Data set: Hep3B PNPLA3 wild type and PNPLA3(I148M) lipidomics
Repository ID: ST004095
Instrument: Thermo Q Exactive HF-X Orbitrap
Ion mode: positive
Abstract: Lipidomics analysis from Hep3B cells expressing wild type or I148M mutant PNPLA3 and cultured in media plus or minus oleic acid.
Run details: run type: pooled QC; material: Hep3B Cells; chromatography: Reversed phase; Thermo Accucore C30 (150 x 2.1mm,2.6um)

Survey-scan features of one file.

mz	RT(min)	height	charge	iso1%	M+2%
202.1801	0.86	7.0e5	1	13	-
258.1100	0.87	6.3e6	1	18	4
239.1488	0.87	4.7e6	1	10	-
305.1568	0.87	3.9e6	1	11	-
226.9514	0.87	2.4e6	-	-	-
300.2015	0.87	1.9e6	1	10	-
280.0918	0.87	1.6e6	-	-	-
277.1047	0.87	1.3e6	1	7	-
283.1750	0.87	1.2e6	1	9	-
284.1063	0.87	6.6e5	-	-	-
256.1753	0.89	2.7e6	1	10	-
231.1202	0.89	2.2e6	1	9	-
212.1491	0.89	1.5e6	1	9	-
414.3365	0.89	1.5e6	1	27	-
275.1463	0.89	1.3e6	-	-	-
245.0995	0.89	1.0e6	-	-	-
215.0890	0.89	9.8e5	-	-	-
244.1332	0.89	8.9e5	-	-	-
344.2278	0.89	6.1e5	1	12	-
289.1256	0.89	6.1e5	-	-	-
213.1097	0.90	2.8e6	1	8	-
201.1097	0.90	1.8e6	1	10	-
245.1359	0.90	1.3e6	-	-	-
289.1620	0.90	6.0e5	-	-	-
243.1202	0.92	1.4e6	-	-	-
229.1045	0.92	7.6e5	-	-	-
238.1412	0.92	6.3e5	-	-	-
401.3266	0.92	6.0e5	2	68	-
209.2012	0.93	2.9e6	1	14	-
271.1515	0.93	1.6e6	1	13	13
240.1805	0.93	1.0e6	-	-	-
216.1594	0.93	9.4e5	-	-	-
284.2066	0.93	8.8e5	-	-	-
254.1726	0.93	7.1e5	-	-	-
251.1253	0.93	6.5e5	-	-	-
212.1644	0.93	6.3e5	-	-	-
398.3416	0.95	5.9e6	1	31	4
257.1358	0.95	5.3e6	1	9	5
222.1463	0.95	3.5e6	1	9	6
233.0784	0.95	3.3e6	1	13	-
251.1856	0.95	3.0e6	1	13	-
285.1306	0.95	1.1e6	-	-	-
259.1515	0.95	9.9e5	-	-	-
284.1181	0.95	7.3e5	1	21	-
431.2062	0.95	6.8e5	1	28	-
210.1700	0.95	6.8e5	-	-	-
536.2428	0.95	6.2e5	-	-	-
331.2089	0.97	2.5e6	1	16	-
225.1386	0.97	2.1e6	1	18	-
315.1777	0.97	2.1e6	1	12	14
315.0838	0.97	1.8e6	-	-	-
266.1726	0.97	1.8e6	-	-	-
267.1566	0.97	1.7e6	1	16	-
263.2005	0.97	9.9e5	-	-	-
425.3370	0.97	9.3e5	1	28	-
254.1363	0.97	9.0e5	-	-	-
309.1670	0.97	8.3e5	-	-	-
252.1804	0.97	7.7e5	-	-	-
309.2268	0.97	7.7e5	-	-	-
235.1540	0.97	6.8e5	-	-	-
203.0914	0.97	6.8e5	-	-	-
448.2328	0.97	6.4e5	-	-	-
340.1366	0.97	6.3e5	-	-	-
277.1281	0.98	4.8e6	1	16	-
207.1591	0.98	4.8e6	1	10	-
294.1545	0.98	3.7e6	1	11	-
224.1856	0.98	3.0e6	1	12	89
244.1907	0.98	3.0e6	1	12	-
282.2039	0.98	2.1e6	1	18	-
252.2168	0.98	1.2e6	1	12	-
269.1359	0.98	1.2e6	-	-	-
208.1695	0.98	8.3e5	-	-	-
236.1622	0.98	8.1e5	-	-	-
286.2375	0.98	8.1e5	1	22	-
439.3529	0.98	7.9e5	1	29	-
230.1752	0.98	7.2e5	-	-	-
243.1954	0.98	7.0e5	-	-	-
310.2223	0.98	6.3e5	-	-	-
381.3109	0.99	9.2e5	1	30	-
429.1905	0.99	8.1e5	1	23	-
250.1776	1.01	5.5e6	-	-	-
214.1801	1.01	1.4e6	-	-	-
259.1229	1.01	8.2e5	-	-	-
322.1859	1.03	4.8e6	1	16	-
273.0909	1.03	7.4e5	1	20	-
306.2902	1.03	6.0e5	-	-	-
211.1692	1.04	6.5e5	-	-	-
209.1536	1.04	6.2e5	-	-	-
232.1907	1.04	5.8e5	-	-	-
310.2351	1.06	2.4e6	1	19	-
239.1277	1.06	1.5e6	1	16	-
453.3683	1.06	1.1e6	1	32	-
317.1359	1.06	8.3e5	1	23	-
284.1854	1.06	6.5e5	-	-	-
365.3160	1.06	6.0e5	1	37	-
273.2534	1.07	1.9e6	1	18	-
271.2266	1.07	1.5e6	-	-	-
272.2328	1.07	8.9e5	1	17	-
357.9559	1.09	3.4e6	1	15	55
343.2088	1.09	8.8e5	-	-	-
332.2904	1.09	7.3e5	-	-	-
270.2425	1.09	6.9e5	-	-	-
570.9303	1.09	6.8e5	-	-	-
438.1965	1.10	3.6e6	-	-	-
475.2888	1.10	1.6e6	1	17	-
340.2117	1.10	7.8e5	-	-	-
318.1909	1.12	1.4e6	1	17	-
294.2274	1.12	1.3e6	-	-	-
409.3422	1.12	1.2e6	1	30	-
322.2586	1.12	8.7e5	-	-	-
321.2269	1.12	7.0e5	-	-	-
338.2534	1.13	2.2e6	1	19	-
299.1827	1.13	1.9e6	1	21	-
446.2533	1.13	1.6e6	1	27	-
504.2765	1.13	6.8e5	1	38	-
277.2007	1.13	6.0e5	-	-	-
281.1381	1.15	4.4e6	1	17	-
488.2993	1.15	2.7e6	1	27	-
514.3162	1.15	1.9e6	1	32	-
544.3630	1.15	1.6e6	1	33	-
473.2642	1.15	1.1e6	1	30	-
846.4414	1.15	7.4e5	1	57	-
271.1878	1.15	6.0e5	-	-	-
439.1992	1.15	6.0e5	-	-	-
474.2847	1.16	5.0e6	-	-	-
225.1960	1.18	3.8e6	1	13	6
249.2059	1.18	9.2e5	-	-	-
353.0782	1.18	8.3e5	1	24	-
230.1902	1.18	7.4e5	-	-	-
332.1490	1.20	2.6e6	1	20	-
360.1802	1.20	2.4e6	1	22	-
315.1222	1.20	1.1e6	1	23	-
275.2774	1.20	6.5e5	-	-	-
331.2489	1.21	1.5e6	1	13	-
256.2270	1.21	6.3e5	-	-	-
343.2952	1.23	2.4e6	1	19	-
240.2321	1.23	1.0e6	-	-	-
288.2895	1.24	2.9e6	1	20	-
313.3211	1.26	6.5e6	1	20	2
272.2583	1.26	8.7e5	1	16	-
217.1622	1.26	8.4e5	1	15	-
250.1590	1.36	1.5e6	1	18	-
294.2063	1.36	7.1e5	-	-	-
322.2374	1.36	6.1e5	1	19	-
393.3291	1.37	7.7e6	2	57	-
306.2637	1.37	4.5e6	1	18	2
230.2479	1.37	1.6e6	1	16	-
304.2998	1.39	6.5e6	1	22	2
289.2372	1.39	6.1e5	1	20	-
388.2116	1.43	4.7e6	1	23	4
387.1912	1.43	8.7e5	1	25	-
254.2478	1.43	6.7e5	1	19	-
360.1804	1.46	4.2e6	1	22	4
288.2532	1.48	3.5e6	1	17	-
343.1539	1.48	2.8e6	1	21	3
381.1097	1.48	1.2e6	1	22	-
264.1746	1.51	2.5e6	1	21	-
298.2739	1.53	1.7e6	1	21	-
280.2633	1.53	1.5e6	1	22	-
229.6742	1.53	9.3e5	-	-	-
312.2297	1.53	7.0e5	-	-	-
542.3240	1.53	5.9e5	1	30	-
291.2316	1.55	7.2e5	1	22	-
267.1718	1.56	4.3e6	1	14	-
324.2168	1.58	2.1e6	-	-	-
298.3467	1.58	7.1e5	1	20	-
280.1623	1.59	1.3e6	-	-	-
385.2734	1.59	6.0e5	1	28	-
437.3736	1.61	1.6e6	-	-	-
317.1148	1.61	1.2e6	-	-	-
371.3266	1.62	8.3e5	1	19	-
399.2505	1.62	7.5e5	1	19	-
268.2634	1.62	7.2e5	1	17	-
378.3211	1.62	6.1e5	1	22	-
301.1409	1.64	5.1e6	1	18	2
342.1674	1.64	1.3e6	1	22	-
279.1590	1.66	7.4e6	-	-	-
579.2927	1.66	7.9e5	1	35	-
316.3209	1.66	6.3e5	1	26	-
323.1964	1.67	5.9e5	1	20	-
468.3085	1.73	3.3e6	1	25	4
568.3398	1.76	8.0e5	1	35	-
468.3893	1.78	9.8e5	1	24	5
512.4157	1.80	1.4e6	1	34	5
526.2928	1.80	7.7e5	1	31	-
556.4418	1.81	1.4e6	1	32	6
688.5202	1.81	8.4e5	-	-	-
544.3397	1.86	1.7e6	1	35	6
494.3240	1.87	6.3e6	1	25	4
269.2087	1.87	1.2e6	1	14	-
425.2143	1.87	7.6e5	1	23	-
332.3310	1.89	2.1e6	1	25	-
403.2325	1.89	5.9e5	1	19	-
502.2926	1.91	1.5e6	1	31	7
302.2476	1.91	6.5e5	1	17	-
520.3397	1.92	1.2e6	1	29	5
482.3242	2.08	2.2e6	1	26	5
316.2845	2.08	1.1e6	1	19	-
326.3780	2.09	1.7e6	1	24	-
330.3365	2.15	9.4e5	1	23	-
